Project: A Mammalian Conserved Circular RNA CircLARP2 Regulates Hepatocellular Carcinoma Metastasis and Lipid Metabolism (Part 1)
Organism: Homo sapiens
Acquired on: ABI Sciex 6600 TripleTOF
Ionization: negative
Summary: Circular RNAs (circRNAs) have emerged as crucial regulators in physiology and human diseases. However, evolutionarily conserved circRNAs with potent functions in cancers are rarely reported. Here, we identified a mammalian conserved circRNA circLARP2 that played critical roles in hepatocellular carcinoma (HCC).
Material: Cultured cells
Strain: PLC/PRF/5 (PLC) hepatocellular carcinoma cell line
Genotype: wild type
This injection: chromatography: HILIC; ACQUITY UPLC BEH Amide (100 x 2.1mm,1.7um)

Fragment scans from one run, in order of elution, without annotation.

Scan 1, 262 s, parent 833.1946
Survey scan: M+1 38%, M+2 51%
strong (>30%): 299.137
medium (5-30%): 130.089 468.188 566.160 637.231
weak (<5%): 228.069 397.121

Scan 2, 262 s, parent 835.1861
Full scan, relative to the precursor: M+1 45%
strong (>30%): 299.137
medium (5-30%): 228.058 300.141 301.135 468.179 468.203 566.150
weak (<5%): 130.094 397.107 399.108 470.182 495.088 497.075 524.144 568.168 622.123 637.246 639.226

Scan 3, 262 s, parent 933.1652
strong (>30%): 299.137
medium (5-30%): 228.064 300.139 301.128 397.123 399.105 468.188 495.097 497.085 524.160 535.022 566.157 568.148 606.099 622.137 637.224 639.244 664.145 666.127 704.068 737.203 775.155

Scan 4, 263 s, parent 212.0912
strong (>30%): 130.092
weak (<5%): 59.015

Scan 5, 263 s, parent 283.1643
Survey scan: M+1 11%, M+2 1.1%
strong (>30%): 130.087

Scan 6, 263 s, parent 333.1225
strong (>30%): 130.086 147.047 164.070
medium (5-30%): 72.012 103.054

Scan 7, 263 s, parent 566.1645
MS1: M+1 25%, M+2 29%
strong (>30%): 130.087 299.134
weak (<5%): 228.062

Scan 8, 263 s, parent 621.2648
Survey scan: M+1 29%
strong (>30%): 130.087 283.168 299.137
weak (<5%): 228.060 282.277 284.162 300.139

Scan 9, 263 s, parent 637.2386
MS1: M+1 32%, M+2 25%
strong (>30%): 130.087 299.137
weak (<5%): 283.168 300.141

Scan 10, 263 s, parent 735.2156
strong (>30%): 299.137
medium (5-30%): 130.087
weak (<5%): 228.064 300.141

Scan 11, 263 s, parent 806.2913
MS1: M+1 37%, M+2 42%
strong (>30%): 299.134
medium (5-30%): 130.086 468.185
weak (<5%): 637.238

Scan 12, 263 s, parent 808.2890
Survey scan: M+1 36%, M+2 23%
strong (>30%): 299.137
medium (5-30%): 130.089 300.141 301.135 468.176
weak (<5%): 470.175 637.217 637.238 639.240

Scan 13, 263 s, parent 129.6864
strong (>30%): 45.003 82.071
medium (5-30%): 44.995 66.041 72.007

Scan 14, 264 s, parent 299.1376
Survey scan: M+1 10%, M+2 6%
strong (>30%): 130.087

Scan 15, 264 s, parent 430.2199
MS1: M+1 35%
strong (>30%): 130.087
medium (5-30%): 430.217

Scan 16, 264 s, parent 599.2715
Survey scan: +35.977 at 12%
strong (>30%): 130.084 283.163 430.219
medium (5-30%): 131.094 164.071 299.137 333.119 431.217
weak (<5%): 89.028 188.038 259.077 260.082 262.048 284.166 446.173

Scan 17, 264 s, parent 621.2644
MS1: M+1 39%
strong (>30%): 283.165
medium (5-30%): 130.087 299.137 430.222
weak (<5%): 284.159

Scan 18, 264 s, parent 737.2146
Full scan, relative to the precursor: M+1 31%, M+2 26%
strong (>30%): 299.139
medium (5-30%): 130.086 300.136 301.138 333.117
weak (<5%): 164.075 228.062 283.156 468.182 470.181 568.117

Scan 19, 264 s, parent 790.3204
strong (>30%): 283.161 299.137
medium (5-30%): 452.224 621.257
weak (<5%): 130.094 284.169 300.141 301.138 333.111 468.182

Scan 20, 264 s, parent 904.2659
strong (>30%): 299.134 637.228
medium (5-30%): 130.087 283.163 468.185 566.166
weak (<5%): 228.062 300.146 397.106 452.203 621.257 638.250 735.220 806.269

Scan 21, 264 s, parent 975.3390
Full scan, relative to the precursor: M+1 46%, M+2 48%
strong (>30%): 299.137 468.188 637.242
medium (5-30%): 130.091 638.250 806.285
weak (<5%): 300.141 469.198 566.166

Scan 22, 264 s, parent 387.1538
strong (>30%): 88.041 146.084 218.105
medium (5-30%): 130.086
weak (<5%): 71.019 71.051 131.086

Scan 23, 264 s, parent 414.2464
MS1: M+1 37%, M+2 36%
strong (>30%): 88.040 130.084 218.105 283.149
medium (5-30%): 129.054 146.035 146.077 198.054 256.060 281.129 317.123

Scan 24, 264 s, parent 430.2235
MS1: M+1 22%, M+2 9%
strong (>30%): 430.220
medium (5-30%): 130.086 414.242
weak (<5%): 147.040 164.068 218.094 283.154 297.106 297.116 299.100 299.112 301.143 310.089 344.103 372.135 373.157 415.226

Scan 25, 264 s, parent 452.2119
strong (>30%): 130.084 283.168
medium (5-30%): 430.223
weak (<5%): 284.166 414.251

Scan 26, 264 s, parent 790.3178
strong (>30%): 283.163
medium (5-30%): 130.084 299.139 452.216 621.261
weak (<5%): 430.220 453.217

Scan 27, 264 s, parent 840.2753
strong (>30%): 283.156 299.134
medium (5-30%): 284.162 333.119 452.216 468.191 502.176 621.251 621.272 671.214
weak (<5%): 130.084 164.066 204.021 300.144 334.107 626.888 626.986 637.210 671.174 671.239

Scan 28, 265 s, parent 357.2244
strong (>30%): 59.016 130.091 155.092 164.070 169.095 172.116 172.129 188.051
medium (5-30%): 40.016 84.003 89.025 146.038 147.040 148.049 155.099 169.106 239.187 283.172

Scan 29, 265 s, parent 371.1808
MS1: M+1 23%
strong (>30%): 88.040 146.086 218.098
medium (5-30%): 71.012 71.019 71.048 130.084 130.097 203.079 240.083
weak (<5%): 59.012 71.054 116.047 138.013 142.065 143.041 166.014 182.072 210.070 210.080

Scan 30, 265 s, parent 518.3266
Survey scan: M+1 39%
strong (>30%): 172.120 357.219 414.236
medium (5-30%): 130.084 146.041 146.057 169.102 283.180 299.139 301.162 307.188 315.194 325.189 325.221 337.194 358.223 369.235 387.132 414.268 415.246

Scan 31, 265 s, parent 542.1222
strong (>30%): 130.086 204.021
medium (5-30%): 172.121 218.115 241.037 242.044 242.088 283.170 299.134 300.119 325.178 325.206 357.198 357.227 371.187 373.187 414.245 414.256

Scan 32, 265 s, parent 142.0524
strong (>30%): 42.003 59.017

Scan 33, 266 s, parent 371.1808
strong (>30%): 88.040 218.103
medium (5-30%): 130.088 146.081 203.085 240.085
weak (<5%): 59.012 71.012 71.050 116.048 130.078 138.013 138.026 143.038 146.053 158.045 166.007 182.065 182.086 191.052 210.054 210.074

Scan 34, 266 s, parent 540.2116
strong (>30%): 164.072 218.105
medium (5-30%): 100.041 101.028 147.050 240.068 240.076 371.146 371.184
weak (<5%): 72.009 103.057 119.033 130.084 241.042 288.076 387.132

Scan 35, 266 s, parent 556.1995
strong (>30%): 218.107 387.148
medium (5-30%): 88.047 130.088 164.084 256.062 371.162 371.187 388.155
weak (<5%): 188.044 206.017 219.102 240.083 299.122 425.091 475.970

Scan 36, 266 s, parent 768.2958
strong (>30%): 430.214
medium (5-30%): 204.021 218.100 299.110 387.129 431.232 468.152 599.238 599.262 599.276

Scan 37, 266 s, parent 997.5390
strong (>30%): 430.223 967.537
medium (5-30%): 218.096 299.130 431.203 479.684 525.268 542.115 599.269 659.244 659.280 678.357 730.135 730.333 740.392 767.075 802.277 937.489 949.510 968.512 979.493 979.546

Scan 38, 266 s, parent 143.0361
strong (>30%): 41.004 59.015

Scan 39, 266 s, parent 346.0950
strong (>30%): 88.041 146.084
medium (5-30%): 59.012 89.022 218.103
weak (<5%): 44.012 71.008 71.047 73.014 129.057 153.999

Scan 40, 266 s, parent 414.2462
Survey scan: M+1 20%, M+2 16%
strong (>30%): 130.089 414.242
medium (5-30%): 145.035 146.050 157.034 187.108 217.056 218.094 281.136 283.144 307.082
weak (<5%): 142.048 147.047 164.064 177.062 194.072 205.022 281.143 318.105 408.122 408.139

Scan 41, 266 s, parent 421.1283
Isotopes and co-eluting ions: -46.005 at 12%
strong (>30%): 88.039 218.100
medium (5-30%): 71.014 130.092 146.084 192.049 414.248
weak (<5%): 59.014 71.052 78.963 164.064 283.151 301.153 415.247

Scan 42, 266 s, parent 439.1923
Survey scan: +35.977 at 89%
strong (>30%): 88.043 218.103
medium (5-30%): 146.082
weak (<5%): 71.014

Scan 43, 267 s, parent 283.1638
strong (>30%): 130.086
medium (5-30%): 61.988

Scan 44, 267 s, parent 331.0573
strong (>30%): 102.054 146.047
medium (5-30%): 43.020 58.031 71.015 74.029 84.048 115.024 187.039 217.048
weak (<5%): 85.020 86.029 89.022 130.086 153.990 157.025

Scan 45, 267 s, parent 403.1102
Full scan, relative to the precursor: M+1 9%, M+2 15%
strong (>30%): 88.040 146.045 146.079 218.103
medium (5-30%): 102.061
weak (<5%): 71.014 84.049

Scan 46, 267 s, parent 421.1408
strong (>30%): 88.039 218.105
medium (5-30%): 71.013 85.012 112.035 124.997 130.088 145.028 146.081 157.030 187.041 187.114 194.072 195.062 199.040 200.031 201.133 217.056 219.102 228.067 246.072 307.087

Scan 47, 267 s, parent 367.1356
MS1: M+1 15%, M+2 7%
strong (>30%): 146.045
medium (5-30%): 102.057
weak (<5%): 43.021 58.031 74.023 84.044 115.020 187.043

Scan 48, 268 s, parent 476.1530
strong (>30%): 88.041 218.103 219.106
weak (<5%): 89.044 146.087 459.184

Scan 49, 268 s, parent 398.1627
strong (>30%): 88.041 146.081 218.104
medium (5-30%): 71.016
weak (<5%): 130.087 187.043 217.047 219.106 247.061

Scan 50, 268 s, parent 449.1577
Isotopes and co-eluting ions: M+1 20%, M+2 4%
strong (>30%): 142.053 217.052 218.100 247.061 348.113
medium (5-30%): 83.013 85.012 85.017 88.041 100.040 101.022 145.031 154.053 168.051 187.041 198.058 228.069 288.091 318.097 349.112 449.155
weak (<5%): 144.033

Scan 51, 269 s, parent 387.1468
strong (>30%): 88.039 146.047 146.084 218.104
medium (5-30%): 71.016 102.054 130.089 165.076
weak (<5%): 59.013 71.051 74.023 84.045 99.045 116.071 132.010 132.090 164.070 166.074 182.076 240.083 313.072

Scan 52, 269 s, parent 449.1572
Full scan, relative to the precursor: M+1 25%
strong (>30%): 142.055 247.061 348.107 449.158
medium (5-30%): 83.017 85.009 100.039 145.036 187.039 198.060 217.054 228.071 288.088
weak (<5%): 59.016 101.026 127.029 130.087 154.049 166.046 169.035 248.064 318.102

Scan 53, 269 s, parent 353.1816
strong (>30%): 130.084 131.091 132.011 146.080
medium (5-30%): 59.015 88.045 100.036 101.022 103.029 119.031 132.097 153.992 181.979
weak (<5%): 58.030 83.018 89.022 91.030 101.040 101.050 102.029 102.055 120.030

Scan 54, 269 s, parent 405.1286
strong (>30%): 88.039 218.104
medium (5-30%): 71.014 89.045 146.045 146.087 220.111
weak (<5%): 59.014 102.054 147.047 148.081 164.073 182.059 219.108 220.120 240.065 240.080 244.094

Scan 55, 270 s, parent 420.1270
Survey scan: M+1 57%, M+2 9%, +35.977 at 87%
strong (>30%): 199.036
medium (5-30%): 125.005
weak (<5%): 78.958 152.994 218.100

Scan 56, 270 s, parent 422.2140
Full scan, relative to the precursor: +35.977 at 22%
strong (>30%): 199.044 201.131
medium (5-30%): 125.005 130.086 157.136 201.037 202.131 218.102
weak (<5%): 59.007 78.965 88.041 100.038 140.110 146.041 153.994 200.042

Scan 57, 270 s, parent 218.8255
strong (>30%): 44.016 71.051 72.054 88.043 89.047 146.084 147.094
medium (5-30%): 42.003 45.018 59.014 71.018 72.019 99.047 100.050 117.080
weak (<5%): 42.008 42.997 44.998 98.064 99.066 116.073 132.050

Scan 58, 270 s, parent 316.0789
strong (>30%): 88.043 146.084
medium (5-30%): 59.014 71.012 71.052 99.049 200.150 218.100
weak (<5%): 102.054 103.062 113.032 116.033 116.069 130.084 146.055 147.040 196.032 214.011 226.080

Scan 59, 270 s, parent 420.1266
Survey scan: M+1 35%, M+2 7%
strong (>30%): 199.038
medium (5-30%): 78.959 125.002 171.008 218.104
weak (<5%): 88.036 152.996 160.061 199.064

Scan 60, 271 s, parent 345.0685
strong (>30%): 59.011 71.011 74.026 74.032 88.043 98.024 102.056 116.038 146.043 146.079 160.052 160.061 220.176

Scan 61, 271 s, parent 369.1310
strong (>30%): 46.997 148.044
medium (5-30%): 59.015 89.028 100.040 101.026 119.031 146.043
weak (<5%): 71.012 83.012 88.041 102.056 142.053 146.082 147.047 150.028

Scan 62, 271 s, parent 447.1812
strong (>30%): 218.103 226.091 246.066 347.115
medium (5-30%): 83.016 84.015 88.040 102.024 130.088 142.050 144.036 146.081 156.037 172.077 184.059 186.043 197.063 216.055 219.112 220.114 244.097 346.134

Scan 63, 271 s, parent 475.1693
strong (>30%): 88.041 218.103
medium (5-30%): 146.086
